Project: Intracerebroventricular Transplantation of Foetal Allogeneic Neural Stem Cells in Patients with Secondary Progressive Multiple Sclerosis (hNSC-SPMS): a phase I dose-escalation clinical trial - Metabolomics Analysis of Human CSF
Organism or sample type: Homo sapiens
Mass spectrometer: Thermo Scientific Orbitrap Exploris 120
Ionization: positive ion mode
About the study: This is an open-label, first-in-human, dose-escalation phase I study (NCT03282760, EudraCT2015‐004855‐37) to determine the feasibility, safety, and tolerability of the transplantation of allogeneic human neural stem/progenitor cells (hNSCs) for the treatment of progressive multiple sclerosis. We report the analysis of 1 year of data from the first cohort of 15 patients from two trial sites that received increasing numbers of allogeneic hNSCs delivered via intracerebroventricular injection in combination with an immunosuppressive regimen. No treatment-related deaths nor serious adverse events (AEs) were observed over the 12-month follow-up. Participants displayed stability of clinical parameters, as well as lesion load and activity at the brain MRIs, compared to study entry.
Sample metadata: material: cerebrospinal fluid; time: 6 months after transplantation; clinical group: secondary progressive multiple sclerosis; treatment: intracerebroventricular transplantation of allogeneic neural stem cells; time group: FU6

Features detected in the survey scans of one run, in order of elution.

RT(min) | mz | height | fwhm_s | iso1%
1.90 | 166.0863 | 7.5e4 | 2 | -
1.91 | 633.1507 | 2.3e5 | 8 | 54
1.91 | 153.0910 | 1.5e5 | 4 | -
1.91 | 107.5175 | 1.0e5 | 6 | -
1.91 | 234.1319 | 9.9e4 | 7 | -
1.91 | 126.9721 | 9.5e4 | 9 | -
1.91 | 208.1308 | 8.0e5 | 1 | -
1.91 | 140.0683 | 4.0e5 | 5 | -
1.91 | 297.2425 | 2.7e5 | 86 | -
1.91 | 559.1317 | 2.6e5 | 8 | 44
1.91 | 211.1320 | 2.2e5 | 3 | -
1.91 | 90.0054 | 2.1e5 | 8 | -
1.91 | 520.3402 | 1.4e5 | 9 | -
1.91 | 267.0427 | 1.4e5 | 3 | -
1.91 | 183.0215 | 1.1e5 | 6 | -
1.91 | 171.1379 | 1.0e5 | 3 | -
1.91 | 146.0812 | 8.7e4 | 4 | -
1.91 | 259.1541 | 8.1e4 | 3 | -
1.91 | 125.0962 | 7.5e4 | 2 | -
1.92 | 99.5124 | 9.0e5 | 4 | -
1.92 | 110.5205 | 7.9e5 | 11 | -
1.92 | 271.1516 | 6.8e5 | 1 | -
1.92 | 186.1488 | 4.5e5 | 1 | -
1.92 | 111.5220 | 3.6e5 | 10 | -
1.92 | 153.1275 | 3.6e5 | 1 | -
1.92 | 267.1566 | 3.2e5 | 2 | -
1.92 | 137.1326 | 2.4e5 | 1 | -
1.92 | 184.1332 | 2.2e5 | 1 | -
1.92 | 114.9643 | 2.0e5 | 9 | -
1.92 | 268.1519 | 1.7e5 | 1 | -
1.92 | 243.1575 | 1.3e5 | 2 | -
1.92 | 862.5998 | 1.3e5 | 3 | -
1.92 | 199.9879 | 7.8e4 | 3 | -
1.92 | 341.3052 | 7.4e4 | 4 | -
1.92 | 77.9988 | 8.0e5 | 4 | -
1.92 | 248.1258 | 3.3e5 | 1 | -
1.92 | 441.2460 | 3.2e5 | 1 | -
1.92 | 223.9884 | 3.1e5 | 17 | -
1.92 | 119.5231 | 2.0e5 | 10 | -
1.92 | 269.1373 | 1.4e5 | 3 | -
1.92 | 630.1923 | 1.3e5 | 12 | -
1.92 | 267.1203 | 1.3e5 | 2 | -
1.92 | 112.9670 | 1.2e5 | 8 | -
1.92 | 285.1307 | 1.1e5 | 1 | -
1.92 | 344.2150 | 7.6e4 | 4 | -
1.92 | 537.1497 | 7.6e4 | 5 | -
1.92 | 89.0109 | 7.4e4 | 3 | -
1.92 | 456.1682 | 7.3e4 | 2 | -
1.92 | 155.9873 | 7.2e4 | 2 | -
1.92 | 143.0340 | 7.0e4 | 5 | -
1.92 | 139.0754 | 6.7e4 | 1 | -
1.92 | 293.1360 | 6.4e4 | 1 | -
1.93 | 110.5188 | 4.7e5 | 11 | -
1.93 | 628.1952 | 4.1e5 | 11 | -
1.93 | 155.9936 | 2.9e5 | 10 | -
1.93 | 111.5193 | 2.5e5 | 11 | -
1.93 | 544.3401 | 1.3e5 | 9 | -
1.93 | 197.1172 | 1.1e5 | 8 | -
1.93 | 556.1734 | 9.9e4 | 12 | -
1.93 | 314.2772 | 8.6e4 | 16 | -
1.93 | 287.6331 | 8.2e4 | 2 | -
1.93 | 254.0474 | 7.3e4 | 2 | -
1.93 | 178.9907 | 7.1e4 | 5 | -
1.93 | 707.1692 | 6.1e4 | 3 | -
1.93 | 250.1414 | 3.9e5 | 1 | -
1.93 | 271.1152 | 1.6e5 | 2 | -
1.93 | 119.0294 | 1.6e5 | 3 | -
1.93 | 227.1642 | 1.4e5 | 2 | -
1.93 | 702.2143 | 1.3e5 | 11 | -
1.93 | 265.1410 | 1.2e5 | 4 | -
1.93 | 635.1486 | 8.2e4 | 3 | -
1.93 | 249.1098 | 6.8e4 | 2 | -
1.93 | 153.0546 | 2.9e5 | 1 | -
1.93 | 228.1594 | 2.4e5 | 1 | -
1.93 | 367.2091 | 2.1e5 | 1 | -
1.93 | 127.1119 | 1.5e5 | 3 | -
1.93 | 527.7713 | 1.5e5 | 2 | -
1.93 | 112.5196 | 1.4e5 | 3 | -
1.93 | 225.0430 | 1.1e5 | 4 | -
1.93 | 251.2006 | 9.1e4 | 6 | -
1.93 | 197.0002 | 9.1e4 | 1 | -
1.93 | 185.0809 | 6.8e4 | 5 | -
1.93 | 138.0551 | 6.5e4 | 2 | -
1.94 | 345.2272 | 4.0e5 | 1 | -
1.94 | 145.1223 | 1.3e5 | 2 | -
1.94 | 207.0175 | 1.1e5 | 13 | -
1.94 | 131.0350 | 9.4e4 | 2 | -
1.94 | 84.0809 | 8.4e4 | 7 | -
1.94 | 285.2425 | 6.8e4 | 2 | -
1.94 | 241.1799 | 6.8e4 | 5 | -
1.94 | 313.1624 | 6.6e4 | 2 | -
1.94 | 180.9898 | 8.0e5 | 2 | -
1.94 | 432.7640 | 4.4e5 | 8 | -
1.94 | 361.2222 | 4.1e5 | 83 | -
1.94 | 202.1802 | 4.1e5 | 1 | -
1.94 | 113.0169 | 2.3e5 | 12 | -
1.94 | 199.1693 | 2.3e5 | 1 | -
1.94 | 138.9954 | 2.0e5 | 4 | -
1.94 | 283.0305 | 1.8e5 | 1 | -
1.94 | 139.9880 | 1.7e5 | 10 | -
1.94 | 186.9810 | 1.7e5 | 7 | -
1.94 | 181.9883 | 1.4e5 | 4 | -
1.94 | 142.9606 | 1.4e5 | 6 | -
1.94 | 858.4946 | 1.3e5 | 3 | -
1.94 | 200.9957 | 1.3e5 | 6 | -
1.94 | 200.0004 | 1.3e5 | 5 | -
1.94 | 135.0030 | 1.1e5 | 2 | -
1.94 | 429.2132 | 1.1e5 | 3 | -
1.94 | 224.0117 | 1.0e5 | 2 | -
1.94 | 594.1587 | 8.8e4 | 19 | -
1.94 | 304.8944 | 8.8e4 | 8 | -
1.94 | 209.9460 | 7.7e4 | 2 | -
1.94 | 219.0103 | 6.9e4 | 2 | -
1.94 | 140.9618 | 6.1e4 | 2 | -
1.95 | 177.0398 | 4.9e5 | 1 | -
1.95 | 168.0550 | 4.3e5 | 2 | -
1.95 | 519.1391 | 3.4e5 | 19 | -
1.95 | 150.0445 | 3.1e5 | 2 | -
1.95 | 169.0347 | 2.4e5 | 2 | -
1.95 | 191.0710 | 2.3e5 | 2 | -
1.95 | 405.7505 | 2.1e5 | 9 | 73
1.95 | 151.0241 | 2.1e5 | 1 | -
1.95 | 192.0506 | 1.8e5 | 1 | -
1.95 | 330.1629 | 1.7e5 | 81 | -
1.95 | 192.0682 | 1.7e5 | 3 | -
1.95 | 279.1203 | 1.5e5 | 2 | -
1.95 | 411.7586 | 1.4e5 | 8 | -
1.95 | 383.2179 | 1.4e5 | 1 | -
1.95 | 782.1891 | 1.1e5 | 6 | -
1.95 | 207.0868 | 1.1e5 | 1 | -
1.95 | 224.0633 | 1.0e5 | 3 | -
1.95 | 165.0910 | 7.5e4 | 4 | -
1.95 | 130.5334 | 8.6e5 | 11 | -
1.95 | 309.2272 | 6.2e5 | 1 | -
1.95 | 400.7665 | 4.6e5 | 6 | -
1.95 | 109.5218 | 4.3e5 | 12 | -
1.95 | 478.3298 | 2.0e5 | 8 | -
1.95 | 169.1223 | 1.7e5 | 9 | -
1.95 | 399.2671 | 1.3e5 | 7 | -
1.95 | 119.0295 | 1.3e5 | 5 | -
1.95 | 479.7134 | 1.2e5 | 4 | -
1.95 | 269.1385 | 1.1e5 | 9 | -
1.95 | 128.1071 | 8.3e4 | 4 | -
1.95 | 243.1955 | 7.0e4 | 3 | -
1.95 | 383.2042 | 6.9e4 | 11 | -
1.95 | 213.9829 | 6.9e4 | 2 | -
1.95 | 595.1557 | 6.2e4 | 2 | -
1.96 | 420.7640 | 7.5e5 | 9 | -
1.96 | 266.1727 | 3.9e5 | 1 | -
1.96 | 207.0992 | 3.3e5 | 1 | -
1.96 | 433.2655 | 2.4e5 | 7 | -
1.96 | 371.2407 | 2.1e5 | 2 | -
1.96 | 349.2584 | 1.4e5 | 2 | -
1.96 | 444.7637 | 1.3e5 | 8 | -
1.96 | 163.9905 | 1.2e5 | 8 | -
1.96 | 201.1121 | 1.1e5 | 3 | -
1.96 | 263.0578 | 9.9e4 | 1 | -
1.96 | 771.5403 | 9.7e4 | 2 | -
1.96 | 313.2374 | 9.2e4 | 4 | -
1.96 | 335.1670 | 9.2e4 | 8 | -
1.96 | 209.1173 | 9.1e4 | 5 | -
1.96 | 425.2677 | 8.0e4 | 3 | -
1.96 | 227.1754 | 3.0e5 | 1 | -
1.96 | 107.0705 | 2.4e5 | 1 | -
1.96 | 150.0563 | 1.0e5 | 1 | -
1.96 | 152.0473 | 1.0e5 | 2 | -
1.96 | 202.1439 | 9.3e4 | 1 | -
1.96 | 279.1567 | 9.2e4 | 2 | -
1.96 | 370.3091 | 8.4e4 | 1 | -
1.96 | 76.0393 | 6.4e4 | 3 | -
1.96 | 195.1016 | 5.9e4 | 2 | -
1.97 | 220.1308 | 9.0e5 | 1 | -
1.97 | 198.1489 | 6.2e5 | 1 | -
1.97 | 212.1645 | 6.0e5 | 1 | -
1.97 | 239.0890 | 4.8e5 | 1 | -
1.97 | 230.1751 | 4.3e5 | 2 | -
1.97 | 177.1274 | 4.3e5 | 1 | -
1.97 | 593.1581 | 2.1e5 | 16 | -
1.97 | 420.2898 | 1.4e5 | 8 | -
1.97 | 89.0599 | 7.7e4 | 1 | -
1.97 | 367.2091 | 3.1e5 | 1 | -
1.97 | 131.5336 | 3.0e5 | 10 | -
1.97 | 800.0462 | 1.5e5 | 9 | -
1.97 | 101.0600 | 1.2e5 | 1 | -
1.97 | 420.2775 | 1.1e5 | 2 | -
1.97 | 239.1642 | 1.1e5 | 5 | -
1.97 | 428.7707 | 8.6e4 | 4 | -
1.97 | 401.7618 | 8.5e4 | 5 | -
1.98 | 257.2224 | 5.3e5 | 1 | -
1.98 | 420.2578 | 5.0e5 | 6 | -
1.98 | 431.7559 | 3.5e5 | 8 | 57
1.98 | 329.1935 | 2.4e5 | 1 | -
1.98 | 777.2335 | 1.8e5 | 11 | -
1.98 | 785.5294 | 1.3e5 | 12 | -
1.98 | 401.2664 | 1.3e5 | 8 | -
1.98 | 171.1015 | 1.1e5 | 5 | -
1.98 | 434.8069 | 8.5e4 | 2 | -
1.98 | 223.1307 | 8.1e4 | 2 | -
1.98 | 449.7265 | 8.0e4 | 5 | -
1.98 | 197.1536 | 6.4e4 | 3 | -
